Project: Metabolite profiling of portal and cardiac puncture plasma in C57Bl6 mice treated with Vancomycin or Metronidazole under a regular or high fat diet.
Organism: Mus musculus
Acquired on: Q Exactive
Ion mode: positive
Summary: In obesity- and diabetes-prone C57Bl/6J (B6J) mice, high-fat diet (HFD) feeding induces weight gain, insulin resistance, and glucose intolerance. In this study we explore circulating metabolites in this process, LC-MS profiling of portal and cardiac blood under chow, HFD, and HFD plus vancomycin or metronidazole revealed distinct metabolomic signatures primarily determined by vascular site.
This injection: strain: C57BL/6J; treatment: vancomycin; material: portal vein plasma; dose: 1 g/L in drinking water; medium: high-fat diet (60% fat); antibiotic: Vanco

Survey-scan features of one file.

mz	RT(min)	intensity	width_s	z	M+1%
211.043	5.38	2.5e5	10	-	-
755.524	5.38	2.0e5	8	2	76
190.049	5.39	7.9e5	4	1	12
646.450	5.39	5.4e5	8	1	33
74.096	5.39	2.7e6	4	-	-
527.400	5.39	2.2e5	4	-	-
141.000	5.40	4.1e5	62	-	-
684.572	5.40	2.0e5	4	1	35
646.952	5.40	3.5e5	8	-	-
144.981	5.41	7.5e5	49	1	6
638.603	5.41	2.3e5	4	1	42
220.063	5.42	2.2e5	7	-	-
460.309	5.42	3.7e5	7	1	24
727.006	5.42	2.5e5	6	-	-
223.964	5.43	3.3e5	4	-	-
144.008	5.43	2.8e5	5	-	-
457.322	5.43	2.4e5	6	2	47
610.572	5.43	3.5e5	4	1	51
122.026	5.43	2.7e5	4	-	-
537.377	5.44	3.4e5	8	-	-
219.009	5.44	6.4e5	5	-	-
617.430	5.44	4.7e5	8	2	78
490.349	5.44	2.0e5	7	-	-
120.011	5.45	4.9e5	5	-	-
226.109	5.45	3.5e5	4	-	-
726.504	5.45	3.3e5	7	1	39
543.719	5.45	2.3e5	6	3	88
183.112	5.45	8.7e5	4	1	9
222.096	5.46	1.0e6	13	1	11
428.301	5.46	2.1e5	4	2	42
708.142	5.46	1.5e6	4	1	35
312.128	5.46	4.2e5	4	1	14
155.053	5.46	2.6e5	4	-	-
181.052	5.47	8.5e5	5	1	7
537.878	5.47	1.9e5	8	-	-
451.154	5.47	2.3e5	4	1	24
214.084	5.47	2.0e5	7	-	-
226.081	5.48	1.5e6	5	-	-
83.060	5.48	6.6e5	2	-	-
697.483	5.48	4.1e5	8	2	78
112.050	5.48	2.8e5	6	-	-
248.062	5.48	1.9e5	6	-	-
204.086	5.48	1.2e6	15	-	-
402.267	5.48	2.9e5	6	1	23
774.536	5.50	1.6e6	3	1	50
780.581	5.50	9.2e5	9	1	51
588.410	5.50	3.7e5	8	-	-
772.520	5.50	2.3e5	3	-	-
86.282	5.50	2.0e5	3	-	-
620.417	5.50	1.8e5	6	-	-
668.965	5.50	2.7e5	8	-	-
524.372	5.51	2.6e5	8	1	19
508.356	5.51	2.0e5	8	2	64
140.106	5.51	2.3e5	13	-	-
762.536	5.52	2.1e5	3	1	52
668.464	5.52	4.3e5	7	1	36
83.168	5.53	2.3e5	3	-	-
83.060	5.53	7.2e5	3	-	-
344.225	5.54	1.9e6	6	1	15
505.358	5.54	2.7e5	7	-	-
524.706	5.54	2.3e5	7	-	-
391.281	5.54	2.2e5	68	-	-
788.515	5.54	1.9e5	5	1	57
74.096	5.54	2.1e6	2	-	-
790.531	5.54	1.4e6	3	1	51
549.413	5.54	2.0e5	2	2	64
327.199	5.55	2.4e5	6	-	-
792.547	5.55	2.0e6	3	1	51
244.078	5.56	1.8e6	8	1	10
360.337	5.56	1.0e6	4	1	26
136.061	5.56	2.4e5	5	-	-
588.911	5.56	2.1e5	9	-	-
387.355	5.56	1.8e5	4	1	27
205.067	5.56	1.9e6	6	-	-
782.599	5.56	1.0e6	4	-	-
328.382	5.56	5.2e5	3	1	10
505.024	5.56	2.7e5	7	-	-
558.394	5.56	1.9e5	7	-	-
766.530	5.57	3.0e6	4	1	47
388.391	5.57	4.6e5	3	1	33
783.602	5.58	5.5e5	4	-	-
186.075	5.58	3.5e5	14	-	-
85.393	5.58	2.6e5	3	-	-
639.443	5.58	3.9e5	7	2	63
84.945	5.58	2.3e5	3	-	-
428.246	5.58	2.1e5	9	1	21
267.153	5.59	6.6e5	7	1	11
562.376	5.59	2.1e5	5	-	-
554.474	5.59	1.9e5	4	1	47
750.535	5.59	2.3e6	7	1	46
754.567	5.60	2.5e6	3	1	51
479.335	5.60	1.9e5	6	2	54
474.203	5.60	3.9e5	3	-	-
559.389	5.60	2.3e5	8	2	54
738.500	5.60	2.0e5	3	1	47
728.553	5.60	7.8e5	3	1	49
342.370	5.60	2.2e5	3	-	-
74.096	5.61	2.4e6	2	-	-
726.537	5.61	8.6e5	3	1	40
485.677	5.61	2.0e5	6	-	-
719.496	5.61	3.0e5	7	2	100
539.047	5.62	2.5e5	5	1	40
126.054	5.62	1.8e5	58	-	-
81.017	5.62	2.4e6	24	-	-
702.537	5.62	4.9e5	3	1	41
262.178	5.62	2.0e5	6	-	-
700.521	5.63	9.8e5	3	1	46
526.444	5.63	3.0e5	3	1	37
74.096	5.63	2.4e6	1	-	-
745.493	5.63	5.6e5	3	1	52
276.068	5.63	3.8e5	4	-	-
307.163	5.63	3.3e5	3	1	22
539.381	5.63	2.3e5	8	3	56
742.532	5.64	2.6e6	3	1	43
570.469	5.64	1.3e6	3	1	36
758.598	5.64	5.6e5	3	1	52
82.726	5.64	2.3e5	3	-	-
366.289	5.65	5.2e5	4	-	-
132.076	5.65	4.2e5	1	-	-
516.298	5.65	1.8e5	6	-	-
185.127	5.66	7.4e5	4	-	-
610.422	5.66	3.0e5	9	-	-
690.475	5.66	3.2e5	8	1	41
760.613	5.66	2.1e5	4	1	49
556.453	5.67	3.3e5	4	-	-
581.329	5.67	3.1e5	4	-	-
450.314	5.67	1.9e5	6	2	57
730.568	5.67	1.6e6	3	1	50
732.583	5.67	6.3e5	4	1	41
163.132	5.67	6.1e5	72	-	-
716.516	5.68	2.7e6	3	1	45
296.043	5.68	2.0e5	19	-	-
610.923	5.68	1.9e5	7	-	-
79.019	5.68	3.6e5	8	-	-
519.699	5.68	3.3e5	9	3	91
504.335	5.68	2.5e5	6	1	25
690.977	5.68	2.3e5	8	-	-
348.323	5.68	2.1e5	7	1	28
542.439	5.69	1.9e6	3	1	36
79.019	5.69	3.1e5	4	-	-
74.096	5.69	2.7e6	4	-	-
80.024	5.69	9.7e5	1	-	-
677.241	5.69	5.4e5	7	1	35
571.425	5.69	2.1e5	3	2	57
530.369	5.69	2.0e5	6	2	52
270.314	5.69	4.5e5	4	-	-
704.553	5.69	2.7e5	4	1	47
80.024	5.70	1.0e6	4	-	-
661.456	5.71	3.4e5	9	2	63
214.084	5.71	2.1e5	8	-	-
573.068	5.71	2.4e5	6	-	-
742.011	5.72	1.8e5	9	-	-
340.355	5.72	1.6e6	5	1	23
528.423	5.72	2.7e5	4	1	39
500.353	5.73	3.0e5	9	3	79
553.722	5.73	2.4e5	7	1	32
130.158	5.73	1.1e6	11	-	-
374.339	5.73	4.2e5	4	1	29
468.438	5.73	4.2e5	4	1	35
262.178	5.73	3.4e5	7	1	20
254.158	5.73	3.0e5	13	-	-
514.408	5.73	2.0e5	4	1	31
421.293	5.73	1.9e5	5	2	40
361.271	5.75	5.0e5	3	1	25
621.299	5.75	2.7e5	3	1	32
157.060	5.76	1.2e6	4	1	7
554.056	5.76	2.5e5	6	3	56
130.158	5.76	1.5e6	2	-	-
501.348	5.76	1.9e5	6	2	63
784.505	5.77	2.0e5	4	1	51
132.076	5.77	1.8e5	2	-	-
417.072	5.77	2.5e5	3	1	18
214.084	5.77	2.1e5	9	-	-
365.241	5.77	2.7e5	3	1	24
581.402	5.77	1.9e5	9	1	28
368.422	5.78	2.5e6	3	1	28
712.489	5.78	2.9e5	8	-	-
300.287	5.78	1.8e5	3	-	-
130.158	5.79	2.3e6	2	-	-
440.407	5.79	8.1e5	3	1	31
516.191	5.80	1.0e6	5	-	-
112.050	5.80	4.2e5	4	-	-
258.107	5.80	3.8e5	4	1	15
788.537	5.80	2.5e5	4	1	48
615.175	5.80	1.9e5	3	1	42
481.005	5.80	1.8e5	5	3	64
346.308	5.80	1.6e6	4	1	22
312.324	5.81	3.7e5	7	1	28
534.375	5.81	3.0e5	8	3	105
286.308	5.81	2.3e5	3	1	21
632.435	5.81	2.2e5	9	2	65
712.990	5.81	2.0e5	7	-	-
173.091	5.81	2.9e5	5	1	11
130.158	5.82	2.8e6	2	-	-
139.049	5.82	5.7e5	1	-	-
517.195	5.82	2.8e5	5	-	-
166.072	5.82	1.1e6	1	-	-
228.267	5.82	9.6e5	5	-	-
342.371	5.82	9.0e5	4	1	24
340.391	5.83	5.3e5	3	1	24
593.438	5.83	2.3e5	3	2	63
388.251	5.83	1.4e6	5	-	-
122.096	5.83	3.5e5	66	-	-
372.241	5.84	1.8e5	3	1	34
472.327	5.85	1.8e5	5	2	53
389.255	5.85	2.7e5	5	1	19
603.289	5.86	3.1e5	3	-	-
683.468	5.86	2.3e5	9	-	-
258.277	5.87	7.7e5	3	1	16
621.299	5.87	2.1e5	4	1	35
166.071	5.87	2.7e6	3	1	6
203.052	5.87	5.5e5	1	-	-
272.257	5.87	5.3e5	4	1	16
515.028	5.87	3.2e5	8	3	83
188.053	5.87	2.6e5	3	-	-
472.272	5.87	5.1e5	8	1	22
337.210	5.87	3.1e5	3	1	25
242.283	5.87	3.1e5	4	1	19
300.287	5.88	6.1e5	4	1	23
312.360	5.88	5.3e5	3	1	24
568.397	5.88	2.2e5	8	3	87
80.024	5.89	7.7e5	1	-	-
328.319	5.89	2.5e5	3	-	-
186.221	5.89	2.9e5	11	1	14
318.277	5.89	2.8e5	5	1	29
244.078	5.90	6.6e5	4	1	11
87.055	5.90	2.3e5	29	-	-
173.078	5.90	2.1e5	21	-	-
683.969	5.90	2.1e5	6	-	-
200.236	5.90	1.1e6	4	1	14
169.075	5.90	3.5e5	3	1	11
212.117	5.91	1.4e6	4	1	14
80.024	5.91	7.4e5	10	-	-
302.303	5.91	4.2e5	3	1	22
314.339	5.91	1.8e5	7	-	-
214.084	5.91	2.0e5	3	-	-
348.323	5.92	6.6e5	5	1	23
430.386	5.92	3.5e5	3	1	28
400.376	5.92	2.0e6	3	1	25
146.980	5.92	1.8e6	20	-	-
654.448	5.92	1.8e5	8	-	-
245.184	5.93	7.5e5	6	1	15
443.306	5.93	2.0e5	6	2	51
354.334	5.93	3.0e5	3	-	-
570.116	5.94	2.8e6	3	1	26
323.194	5.94	4.8e5	3	-	-
496.015	5.94	2.0e5	7	-	-
603.415	5.94	1.8e5	9	-	-
284.329	5.94	6.5e5	3	1	23
549.050	5.94	2.9e5	8	3	72
398.360	5.94	2.2e5	3	1	23
226.142	5.94	1.9e5	7	-	-
216.031	5.95	1.1e6	5	1	9
230.246	5.95	1.4e6	3	1	15
495.680	5.95	2.0e5	9	-	-
331.037	5.95	6.2e5	4	1	10
369.136	5.95	2.7e5	4	-	-
386.360	5.96	3.0e5	3	1	24
615.450	5.96	2.3e5	3	2	74
459.200	5.96	2.1e5	3	1	28
583.072	5.96	1.9e5	7	3	101
231.169	5.97	1.4e6	6	1	12
402.355	5.97	3.2e5	3	1	25
446.345	5.97	2.1e5	3	1	24
278.246	5.97	1.8e5	3	1	22
530.037	5.98	2.5e5	7	-	-
172.205	5.98	2.2e5	3	-	-
144.981	5.99	2.6e6	21	-	-
487.176	5.99	2.0e6	3	1	20
339.204	5.99	5.6e5	3	1	24
124.086	5.99	4.2e5	18	1	9
529.703	6.00	2.4e5	8	-	-
314.303	6.00	2.3e5	3	1	24
509.158	6.00	4.4e5	3	1	24
132.076	6.00	3.3e5	2	-	-
218.047	6.01	1.3e6	4	1	8
282.047	6.01	2.3e5	2	-	-
217.153	6.02	2.5e6	6	1	11
139.122	6.02	2.6e5	27	1	12
502.335	6.03	2.0e5	3	1	40
182.189	6.03	2.4e5	4	1	18
630.165	6.03	2.3e5	2	-	-
414.285	6.03	1.8e5	4	-	-
81.017	6.04	1.3e6	4	-	-
186.221	6.04	4.5e5	4	-	-
355.120	6.04	2.2e5	3	-	-
463.813	6.04	4.3e5	3	1	22
344.313	6.04	3.9e5	3	1	29
100.075	6.04	2.1e5	38	-	-
584.287	6.04	2.0e5	3	1	39
705.480	6.04	1.9e5	2	-	-
597.747	6.04	1.9e5	5	-	-
353.220	6.05	1.8e6	3	1	26
465.811	6.05	1.3e6	3	1	12
469.807	6.05	5.0e5	3	-	-
103.053	6.05	2.6e5	3	-	-
409.063	6.05	1.2e6	3	1	17
202.215	6.05	6.3e5	3	1	17
139.020	6.05	3.8e5	3	-	-
195.148	6.05	1.9e5	3	-	-
773.154	6.06	1.0e6	2	1	37
458.308	6.06	5.3e5	4	1	28
171.148	6.06	4.9e5	69	-	-
96.769	6.06	4.5e5	3	-	-
625.546	6.06	3.0e5	2	1	36
391.072	6.06	2.9e5	3	-	-
425.037	6.06	4.9e5	4	1	19
145.169	6.06	2.6e5	9	-	-
579.212	6.06	2.3e5	3	-	-
544.712	6.06	2.1e5	2	-	-
306.240	6.06	2.1e5	3	-	-
563.724	6.06	1.9e5	8	3	122
510.356	6.07	2.5e5	7	3	75
131.155	6.07	4.7e5	4	-	-
611.530	6.07	2.4e5	3	1	39
302.213	6.07	1.2e6	3	1	19
637.463	6.07	2.0e5	2	-	-
245.073	6.08	2.6e5	4	-	-
544.379	6.08	2.9e5	6	-	-
465.319	6.08	1.8e5	5	-	-
139.122	6.09	3.4e5	10	-	-
228.267	6.09	1.9e6	3	1	16
250.078	6.09	1.3e6	5	-	-
231.115	6.10	6.3e5	66	-	-
183.091	6.10	2.1e5	4	-	-
202.052	6.11	5.2e5	4	1	8
172.205	6.11	1.8e5	3	-	-
300.197	6.11	1.1e6	3	1	21
124.086	6.12	4.3e5	8	-	-
432.278	6.12	1.3e6	5	1	21
228.096	6.12	1.1e6	4	1	10
171.185	6.12	3.8e5	37	-	-
274.089	6.13	6.6e5	3	1	12
430.227	6.13	6.5e5	3	1	19
254.210	6.13	6.5e5	3	1	18
628.324	6.13	6.3e5	4	1	36
300.287	6.13	3.9e5	4	-	-
477.168	6.13	3.2e5	3	1	24
525.031	6.13	1.9e5	6	-	-
223.106	6.13	2.8e6	4	1	12
101.070	6.13	4.6e5	14	-	-
118.086	6.13	2.6e5	4	-	-
578.400	6.13	1.9e5	5	-	-
136.075	6.13	1.8e5	4	-	-
173.078	6.14	3.2e5	6	-	-
173.107	6.15	4.4e5	3	1	11
245.088	6.15	3.0e5	5	-	-
206.080	6.15	2.5e5	4	-	-
475.307	6.15	2.2e5	4	-	-
516.299	6.16	9.0e5	6	-	-
102.127	6.16	8.2e5	29	1	9
292.225	6.16	2.1e5	3	1	30
474.303	6.16	9.8e5	3	-	-
124.075	6.17	3.6e5	3	-	-
101.070	6.17	4.5e5	3	-	-
360.147	6.17	3.1e5	3	-	-
100.111	6.18	2.0e5	37	-	-
365.103	6.18	2.5e6	3	1	16
144.174	6.18	4.3e5	3	-	-
232.062	6.19	1.3e6	3	-	-
86.060	6.19	5.9e5	3	-	-
189.122	6.19	4.8e5	2	-	-
286.153	6.19	2.9e5	2	-	-
559.052	6.19	2.0e5	2	3	76
353.097	6.19	2.5e5	1	-	-
255.078	6.19	2.1e5	2	-	-
125.986	6.19	1.8e5	34	-	-
150.058	6.20	2.4e6	4	1	9
274.181	6.20	7.8e5	2	-	-
343.121	6.20	2.1e6	3	-	-
474.203	6.20	1.1e6	2	1	49
103.053	6.20	2.4e6	1	-	-
354.135	6.20	7.7e5	2	-	-
369.381	6.20	5.4e5	2	-	-
77.037	6.21	1.2e6	1	-	-
78.045	6.21	1.1e6	1	-	-
78.044	6.21	2.8e5	1	-	-
533.160	6.22	4.0e5	2	-	-
246.072	6.23	1.1e6	3	-	-
107.049	6.24	6.6e5	2	-	-
144.080	6.24	1.7e6	2	-	-
208.043	6.24	1.9e6	2	-	-
159.921	6.24	1.7e6	3	-	-
408.207	6.24	9.0e5	3	-	-
159.919	6.25	1.9e6	3	-	-
331.066	6.25	1.8e6	3	-	-
91.053	6.25	7.4e5	3	-	-
159.979	6.25	6.3e5	5	-	-
417.128	6.25	2.9e6	5	-	-
78.045	6.25	9.3e5	3	-	-
123.060	6.26	9.0e5	3	-	-
118.064	6.26	2.1e6	5	-	-
91.053	6.26	1.6e6	1	-	-
639.685	6.26	1.5e6	4	-	-
454.075	6.28	2.7e6	3	-	-
773.069	6.29	9.3e5	3	-	-
108.011	6.29	2.9e6	3	-	-
127.021	6.29	2.2e6	3	-	-
127.018	6.30	1.1e6	4	-	-
130.158	6.30	9.6e5	9	-	-
